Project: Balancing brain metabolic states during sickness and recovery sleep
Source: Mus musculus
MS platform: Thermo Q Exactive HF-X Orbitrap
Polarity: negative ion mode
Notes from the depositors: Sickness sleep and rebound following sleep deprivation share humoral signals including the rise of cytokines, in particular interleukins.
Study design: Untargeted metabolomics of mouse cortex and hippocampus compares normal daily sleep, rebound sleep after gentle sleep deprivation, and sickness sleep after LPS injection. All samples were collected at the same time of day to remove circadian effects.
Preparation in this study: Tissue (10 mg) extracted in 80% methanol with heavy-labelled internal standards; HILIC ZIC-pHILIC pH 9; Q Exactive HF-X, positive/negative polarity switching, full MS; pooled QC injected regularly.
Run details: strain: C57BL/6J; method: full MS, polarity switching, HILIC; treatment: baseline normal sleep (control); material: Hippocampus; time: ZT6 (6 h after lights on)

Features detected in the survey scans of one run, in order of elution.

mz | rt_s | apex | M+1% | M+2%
138.019 | 1164 | 3.3e6 | - | -
73.029 | 1165 | 1.9e6 | - | -
172.958 | 1165 | 6.1e5 | - | -
115.076 | 1166 | 4.5e6 | - | -
101.061 | 1166 | 4.0e6 | - | -
93.034 | 1168 | 3.8e6 | - | -
143.108 | 1169 | 3.1e6 | - | -
96.970 | 1169 | 1.6e6 | - | -
194.906 | 1170 | 3.0e6 | - | -
117.929 | 1170 | 5.8e5 | - | -
78.959 | 1170 | 5.4e5 | - | -
272.883 | 1170 | 5.3e5 | - | -
195.906 | 1170 | 4.3e5 | 12 | -
76.970 | 1170 | 3.1e5 | - | -
128.035 | 1173 | 3.6e6 | - | -
143.108 | 1173 | 3.2e6 | - | -
87.045 | 1173 | 3.1e6 | - | -
129.092 | 1173 | 2.4e6 | - | -
73.029 | 1173 | 2.0e6 | - | -
141.011 | 1173 | 4.6e5 | 9 | 31
138.020 | 1174 | 3.5e6 | - | -
84.009 | 1174 | 1.1e6 | - | -
78.959 | 1174 | 5.5e5 | - | -
101.061 | 1176 | 4.1e6 | - | -
121.029 | 1176 | 4.1e6 | - | -
93.034 | 1176 | 3.9e6 | - | -
117.929 | 1176 | 6.1e5 | - | -
351.311 | 1176 | 5.9e5 | - | -
112.985 | 1177 | 5.9e5 | - | -
95.980 | 1177 | 4.2e5 | - | -
137.940 | 1179 | 5.3e5 | - | -
84.009 | 1180 | 1.0e6 | - | -
91.022 | 1181 | 4.5e6 | - | -
101.061 | 1181 | 3.9e6 | - | -
174.041 | 1181 | 1.5e6 | - | -
233.872 | 1182 | 5.3e5 | - | -
112.985 | 1184 | 6.6e5 | - | -
129.092 | 1185 | 2.5e6 | - | -
194.906 | 1185 | 2.5e6 | - | -
128.035 | 1186 | 3.8e6 | - | -
143.108 | 1186 | 3.2e6 | - | -
76.970 | 1186 | 3.8e5 | - | -
93.034 | 1187 | 3.8e6 | - | -
138.020 | 1187 | 3.4e6 | - | -
87.045 | 1187 | 3.2e6 | - | -
73.029 | 1187 | 1.9e6 | - | -
135.945 | 1187 | 1.5e6 | - | -
156.946 | 1187 | 4.8e5 | - | -
115.076 | 1189 | 4.5e6 | - | -
121.029 | 1189 | 4.0e6 | - | -
114.936 | 1192 | 3.0e5 | - | -
255.233 | 1193 | 2.1e6 | - | -
76.970 | 1194 | 3.6e5 | - | -
143.108 | 1195 | 3.2e6 | - | -
87.045 | 1195 | 3.2e6 | - | -
96.970 | 1195 | 1.6e6 | - | -
95.980 | 1195 | 4.8e5 | - | -
157.123 | 1196 | 4.4e6 | - | -
129.092 | 1196 | 2.5e6 | - | -
152.035 | 1196 | 5.0e5 | - | -
101.061 | 1197 | 4.2e6 | - | -
121.029 | 1197 | 4.2e6 | - | -
84.009 | 1197 | 1.2e6 | - | -
73.029 | 1199 | 1.9e6 | - | -
174.041 | 1200 | 2.4e6 | - | -
87.045 | 1202 | 3.2e6 | - | -
96.970 | 1202 | 1.6e6 | - | -
143.108 | 1203 | 3.3e6 | - | -
101.061 | 1204 | 4.2e6 | - | -
255.233 | 1204 | 2.3e6 | - | -
105.056 | 1204 | 4.4e5 | - | -
133.014 | 1204 | 3.3e5 | - | -
115.076 | 1207 | 4.5e6 | - | -
128.035 | 1207 | 3.6e6 | - | -
89.024 | 1207 | 9.6e5 | 4 | -
151.040 | 1208 | 6.4e5 | - | -
121.029 | 1209 | 3.8e6 | - | -
112.986 | 1211 | 7.3e5 | - | -
138.020 | 1214 | 3.5e6 | - | -
143.108 | 1214 | 3.4e6 | - | -
78.959 | 1214 | 3.8e5 | - | -
157.123 | 1215 | 4.5e6 | - | -
129.092 | 1216 | 2.5e6 | - | -
112.986 | 1216 | 7.9e5 | - | -
151.040 | 1217 | 6.4e5 | - | -
128.035 | 1218 | 3.3e6 | - | -
87.045 | 1218 | 3.2e6 | - | -
115.040 | 1218 | 9.0e5 | - | -
106.041 | 1222 | 2.4e6 | 5 | -
132.057 | 1222 | 3.7e5 | - | -
107.036 | 1222 | 3.0e5 | - | -
157.123 | 1224 | 4.4e6 | - | -
138.020 | 1224 | 3.6e6 | - | -
143.108 | 1224 | 3.2e6 | - | -
129.092 | 1224 | 2.5e6 | - | -
73.029 | 1225 | 2.0e6 | - | -
115.076 | 1227 | 4.5e6 | - | -
89.024 | 1227 | 9.4e5 | - | -
143.108 | 1229 | 3.3e6 | - | -
128.035 | 1229 | 3.2e6 | - | -
73.029 | 1229 | 2.0e6 | - | -
157.123 | 1230 | 4.5e6 | - | -
255.233 | 1230 | 2.6e6 | - | -
138.020 | 1231 | 3.5e6 | - | -
129.092 | 1231 | 2.5e6 | - | -
106.041 | 1232 | 4.3e6 | 5 | -
151.040 | 1232 | 7.0e5 | - | -
107.036 | 1232 | 5.7e5 | - | -
132.057 | 1232 | 5.1e5 | - | -
93.035 | 1233 | 4.4e6 | - | -
174.041 | 1234 | 2.4e6 | - | -
166.994 | 1234 | 1.4e6 | - | -
101.061 | 1235 | 4.5e6 | - | -
121.029 | 1235 | 4.3e6 | - | -
240.871 | 1235 | 3.2e5 | - | -
138.020 | 1237 | 3.6e6 | - | -
89.024 | 1237 | 8.5e5 | - | -
93.035 | 1238 | 3.9e6 | - | -
101.061 | 1242 | 4.4e6 | - | -
106.041 | 1245 | 3.3e6 | 7 | -
174.957 | 1245 | 7.5e5 | - | -
255.233 | 1246 | 2.9e6 | - | -
89.024 | 1246 | 9.8e5 | - | -
107.036 | 1246 | 6.1e5 | - | -
109.041 | 1247 | 1.1e6 | 4 | -
83.025 | 1247 | 1.1e6 | - | -
91.030 | 1247 | 5.3e5 | - | -
132.057 | 1247 | 4.7e5 | - | -
163.062 | 1247 | 4.4e5 | - | -
82.041 | 1247 | 4.0e5 | - | -
136.051 | 1247 | 3.7e5 | - | -
145.052 | 1247 | 3.2e5 | - | -
101.061 | 1248 | 4.3e6 | - | -
93.035 | 1253 | 3.6e6 | - | -
138.020 | 1254 | 3.7e6 | - | -
143.108 | 1254 | 3.5e6 | - | -
255.233 | 1254 | 3.2e6 | - | -
174.041 | 1254 | 2.4e6 | - | -
96.970 | 1254 | 1.5e6 | - | -
152.035 | 1254 | 4.7e5 | - | -
115.076 | 1255 | 4.6e6 | - | -
93.034 | 1255 | 4.4e6 | - | -
106.041 | 1255 | 2.7e6 | - | -
237.124 | 1255 | 2.0e6 | - | -
112.986 | 1258 | 9.3e5 | - | -
129.092 | 1260 | 2.6e6 | - | -
128.035 | 1260 | 2.5e6 | - | -
84.009 | 1260 | 1.1e6 | - | -
106.041 | 1261 | 3.5e6 | - | -
174.041 | 1261 | 2.2e6 | - | -
132.057 | 1261 | 4.4e5 | - | -
101.061 | 1262 | 4.5e6 | - | -
105.056 | 1262 | 4.4e5 | - | -
151.040 | 1264 | 6.8e5 | - | -
73.029 | 1270 | 2.2e6 | - | -
96.970 | 1271 | 1.5e6 | - | -
87.045 | 1272 | 3.6e6 | - | -
101.061 | 1276 | 4.1e6 | - | -
143.108 | 1277 | 3.4e6 | - | -
129.092 | 1277 | 2.6e6 | - | -
109.041 | 1278 | 7.4e5 | - | -
84.009 | 1280 | 1.2e6 | - | -
121.029 | 1281 | 4.3e6 | - | -
151.040 | 1281 | 7.0e5 | - | -
106.041 | 1284 | 3.4e6 | - | -
91.030 | 1284 | 4.7e5 | - | -
93.035 | 1286 | 4.1e6 | - | -
73.029 | 1286 | 2.2e6 | - | -
83.025 | 1288 | 1.1e6 | - | -
91.030 | 1288 | 9.0e5 | - | -
132.057 | 1288 | 7.2e5 | - | -
107.036 | 1288 | 7.1e5 | - | -
136.051 | 1288 | 4.7e5 | - | -
145.052 | 1288 | 4.6e5 | - | -
82.041 | 1288 | 4.1e5 | - | -
163.062 | 1288 | 4.0e5 | - | -
148.052 | 1288 | 3.8e5 | - | -
105.046 | 1288 | 3.7e5 | - | -
107.044 | 1288 | 3.7e5 | 12 | -
130.041 | 1288 | 3.5e5 | - | -
133.052 | 1288 | 3.3e5 | - | -
255.233 | 1289 | 3.2e6 | - | -
283.264 | 1289 | 2.1e6 | - | -
171.139 | 1289 | 1.7e6 | - | -
166.994 | 1289 | 1.4e6 | - | -
101.061 | 1291 | 4.4e6 | - | -
121.029 | 1291 | 4.3e6 | - | -
121.029 | 1294 | 4.3e6 | - | -
138.020 | 1295 | 3.6e6 | - | -
93.034 | 1298 | 4.2e6 | - | -
143.108 | 1298 | 3.4e6 | - | -
166.994 | 1298 | 1.2e6 | - | -
101.061 | 1299 | 4.4e6 | - | -
83.025 | 1301 | 1.1e6 | - | -
82.041 | 1301 | 5.1e5 | - | -
136.051 | 1301 | 3.9e5 | - | -
129.092 | 1303 | 2.6e6 | - | -
143.108 | 1304 | 3.3e6 | - | -
109.041 | 1306 | 9.7e5 | - | -
112.986 | 1306 | 9.0e5 | - | -
129.056 | 1306 | 5.1e5 | - | -
107.036 | 1306 | 5.1e5 | - | -
132.057 | 1306 | 4.6e5 | - | -
120.057 | 1306 | 3.3e5 | - | -
111.056 | 1306 | 3.2e5 | - | -
163.062 | 1306 | 3.1e5 | - | -
110.036 | 1307 | 3.4e5 | - | -
255.233 | 1308 | 3.1e6 | - | -
129.092 | 1309 | 2.5e6 | - | -
89.024 | 1309 | 1.1e6 | - | -
85.029 | 1309 | 7.8e5 | - | -
126.031 | 1310 | 4.9e5 | - | -
138.020 | 1312 | 3.5e6 | - | -
112.986 | 1317 | 8.2e5 | - | -
87.045 | 1318 | 3.5e6 | - | -
101.061 | 1319 | 4.4e6 | - | -
171.139 | 1319 | 1.8e6 | - | -
166.994 | 1319 | 1.2e6 | - | -
121.029 | 1323 | 4.5e6 | - | -
138.020 | 1324 | 3.7e6 | - | -
87.045 | 1324 | 3.6e6 | - | -
75.009 | 1324 | 3.9e5 | - | -
93.034 | 1325 | 4.1e6 | - | -
143.108 | 1325 | 3.5e6 | - | -
166.994 | 1325 | 1.3e6 | - | -
112.986 | 1325 | 9.0e5 | - | -
106.041 | 1326 | 3.6e6 | - | -
109.041 | 1326 | 7.6e5 | - | -
107.036 | 1326 | 4.9e5 | - | -
132.057 | 1326 | 3.3e5 | - | -
93.035 | 1328 | 4.1e6 | - | -
138.020 | 1328 | 3.5e6 | - | -
143.108 | 1330 | 3.3e6 | - | -
85.029 | 1331 | 7.2e5 | - | -
103.040 | 1331 | 3.1e5 | - | -
121.029 | 1332 | 4.2e6 | - | -
87.045 | 1332 | 3.5e6 | - | -
84.009 | 1332 | 1.2e6 | - | -
91.030 | 1337 | 3.9e5 | - | -
106.041 | 1338 | 3.6e6 | 5 | -
255.233 | 1338 | 3.1e6 | - | -
128.035 | 1338 | 1.9e6 | - | -
109.041 | 1338 | 8.6e5 | 6 | -
107.036 | 1338 | 4.8e5 | - | -
84.009 | 1340 | 1.2e6 | - | -
121.029 | 1342 | 4.4e6 | - | -
87.045 | 1342 | 3.7e6 | - | -
158.127 | 1342 | 5.0e5 | - | -
132.057 | 1342 | 3.9e5 | - | -
106.041 | 1343 | 3.3e6 | - | -
93.034 | 1345 | 4.3e6 | - | -
166.994 | 1345 | 1.4e6 | - | -
101.061 | 1346 | 4.4e6 | - | -
138.020 | 1346 | 3.6e6 | - | -
143.108 | 1346 | 3.4e6 | - | -
129.092 | 1346 | 2.7e6 | - | -
93.001 | 1346 | 8.7e5 | - | -
101.024 | 1346 | 5.9e5 | 7 | -
152.035 | 1348 | 5.7e5 | - | -
85.029 | 1350 | 8.1e5 | - | -
166.994 | 1355 | 1.7e6 | - | -
96.970 | 1355 | 1.5e6 | - | -
93.035 | 1356 | 4.3e6 | - | -
138.020 | 1356 | 3.7e6 | - | -
121.029 | 1357 | 4.3e6 | - | -
143.108 | 1357 | 3.5e6 | - | -
84.009 | 1357 | 1.2e6 | - | -
151.040 | 1357 | 7.2e5 | - | -
101.061 | 1358 | 4.5e6 | - | -
87.045 | 1358 | 3.6e6 | - | -
73.029 | 1358 | 2.2e6 | - | -
151.040 | 1364 | 7.3e5 | - | -
126.031 | 1364 | 4.1e5 | - | -
106.041 | 1365 | 4.4e6 | 5 | 1
109.041 | 1365 | 9.2e5 | - | -
107.036 | 1365 | 8.3e5 | - | -
112.986 | 1365 | 8.3e5 | - | -
101.024 | 1365 | 5.8e5 | - | -
132.057 | 1365 | 5.7e5 | - | -
163.062 | 1365 | 4.3e5 | - | -
145.052 | 1365 | 4.0e5 | - | -
148.052 | 1365 | 3.4e5 | - | -
120.057 | 1365 | 3.2e5 | - | -
136.051 | 1365 | 3.2e5 | - | -
82.041 | 1365 | 3.1e5 | - | -
121.029 | 1367 | 4.2e6 | - | -
89.024 | 1369 | 1.5e6 | - | -
87.045 | 1372 | 3.5e6 | - | -
138.020 | 1373 | 3.6e6 | - | -
73.029 | 1373 | 2.3e6 | - | -
128.035 | 1374 | 1.7e6 | - | -
129.092 | 1375 | 2.5e6 | - | -
101.061 | 1378 | 4.4e6 | - | -
121.029 | 1380 | 4.2e6 | - | -
283.264 | 1380 | 1.9e6 | - | -
106.041 | 1381 | 3.2e6 | - | -
132.057 | 1381 | 3.3e5 | - | -
87.045 | 1382 | 3.4e6 | - | -
143.108 | 1382 | 3.3e6 | - | -
73.029 | 1382 | 2.1e6 | - | -
138.020 | 1383 | 3.5e6 | - | -
112.986 | 1383 | 8.3e5 | - | -
157.123 | 1386 | 4.6e6 | - | -
101.061 | 1387 | 4.4e6 | - | -
129.092 | 1387 | 2.6e6 | - | -
166.994 | 1387 | 1.2e6 | - | -
93.034 | 1388 | 4.1e6 | - | -
87.045 | 1390 | 3.5e6 | - | -
121.029 | 1392 | 4.4e6 | - | -
138.020 | 1392 | 3.6e6 | - | -
106.041 | 1392 | 2.7e6 | - | -
128.035 | 1392 | 1.7e6 | - | -
107.036 | 1392 | 3.6e5 | - | -
87.045 | 1393 | 3.7e6 | - | -
255.233 | 1393 | 3.1e6 | - | -
174.041 | 1393 | 1.8e6 | - | -
199.170 | 1393 | 1.1e6 | - | -
93.035 | 1394 | 4.1e6 | - | -
143.108 | 1394 | 3.4e6 | - | -
151.040 | 1396 | 7.0e5 | - | -
96.970 | 1397 | 1.4e6 | - | -
115.040 | 1397 | 9.5e5 | - | -
101.061 | 1398 | 4.6e6 | - | -
105.056 | 1398 | 4.9e5 | - | -
107.036 | 1401 | 5.1e5 | - | -
112.986 | 1402 | 8.2e5 | - | -
166.994 | 1403 | 1.1e6 | - | -
78.959 | 1403 | 3.2e5 | - | -
89.024 | 1404 | 1.4e6 | - | -
106.041 | 1405 | 4.2e6 | - | -
109.041 | 1405 | 9.1e5 | - | -
132.057 | 1405 | 4.2e5 | - | -
136.052 | 1405 | 3.2e5 | - | -
145.052 | 1405 | 3.2e5 | - | -
87.045 | 1406 | 3.7e6 | - | -
85.029 | 1406 | 7.8e5 | - | -
129.092 | 1409 | 2.4e6 | - | -
105.056 | 1409 | 4.4e5 | - | -
101.061 | 1412 | 4.1e6 | - | -
151.040 | 1414 | 7.0e5 | - | -
143.108 | 1417 | 3.3e6 | - | -
166.994 | 1417 | 1.1e6 | - | -
112.986 | 1417 | 8.0e5 | - | -
87.045 | 1418 | 3.6e6 | - | -
138.020 | 1418 | 3.5e6 | - | -
96.970 | 1418 | 1.4e6 | - | -
121.029 | 1419 | 4.3e6 | - | -
283.264 | 1419 | 2.0e6 | - | -
135.945 | 1419 | 6.5e5 | - | -
105.056 | 1419 | 4.7e5 | - | -
128.035 | 1420 | 1.7e6 | - | -
93.035 | 1421 | 3.4e6 | - | -
89.024 | 1421 | 1.4e6 | - | -
174.041 | 1424 | 1.7e6 | - | -
283.264 | 1425 | 1.9e6 | - | -
85.029 | 1425 | 7.5e5 | - | -
123.022 | 1425 | 3.5e5 | - | -
93.035 | 1426 | 4.0e6 | - | -
106.041 | 1426 | 3.2e6 | - | -
255.233 | 1426 | 3.0e6 | - | -
129.092 | 1426 | 2.6e6 | - | -
73.029 | 1426 | 2.3e6 | - | -
157.123 | 1427 | 4.6e6 | - | -
87.045 | 1427 | 3.6e6 | - | -
129.092 | 1430 | 2.6e6 | - | -
283.264 | 1430 | 2.0e6 | - | -
107.036 | 1432 | 1.8e6 | - | -
132.057 | 1432 | 1.3e6 | - | -
163.062 | 1432 | 8.4e5 | - | -
121.052 | 1432 | 8.2e5 | - | -
148.052 | 1432 | 6.3e5 | - | -
145.052 | 1432 | 5.6e5 | - | -
134.036 | 1432 | 5.5e5 | - | -
133.052 | 1432 | 5.1e5 | - | -
131.036 | 1432 | 4.8e5 | - | -
136.051 | 1432 | 4.5e5 | - | -
147.068 | 1432 | 4.4e5 | - | -
150.067 | 1432 | 4.2e5 | - | -
120.057 | 1432 | 4.2e5 | - | -
122.036 | 1432 | 4.1e5 | - | -
118.041 | 1432 | 3.3e5 | - | -
130.041 | 1432 | 3.2e5 | - | -
177.078 | 1432 | 3.0e5 | - | -
93.035 | 1433 | 3.6e6 | - | -
101.061 | 1435 | 4.6e6 | - | -
87.045 | 1435 | 3.6e6 | - | -
151.040 | 1435 | 6.8e5 | - | -
123.022 | 1436 | 4.1e5 | - | -
132.057 | 1437 | 2.4e6 | - | -
109.041 | 1437 | 2.3e6 | 5 | -
121.052 | 1437 | 1.4e6 | - | -
145.052 | 1437 | 1.3e6 | - | -
148.052 | 1437 | 1.2e6 | - | -
131.036 | 1437 | 1.1e6 | - | -
134.036 | 1437 | 1.0e6 | - | -
133.052 | 1437 | 1.0e6 | - | -
171.067 | 1437 | 9.1e5 | - | -
157.052 | 1437 | 9.0e5 | - | -
120.057 | 1437 | 8.6e5 | - | -
147.068 | 1437 | 8.3e5 | - | -
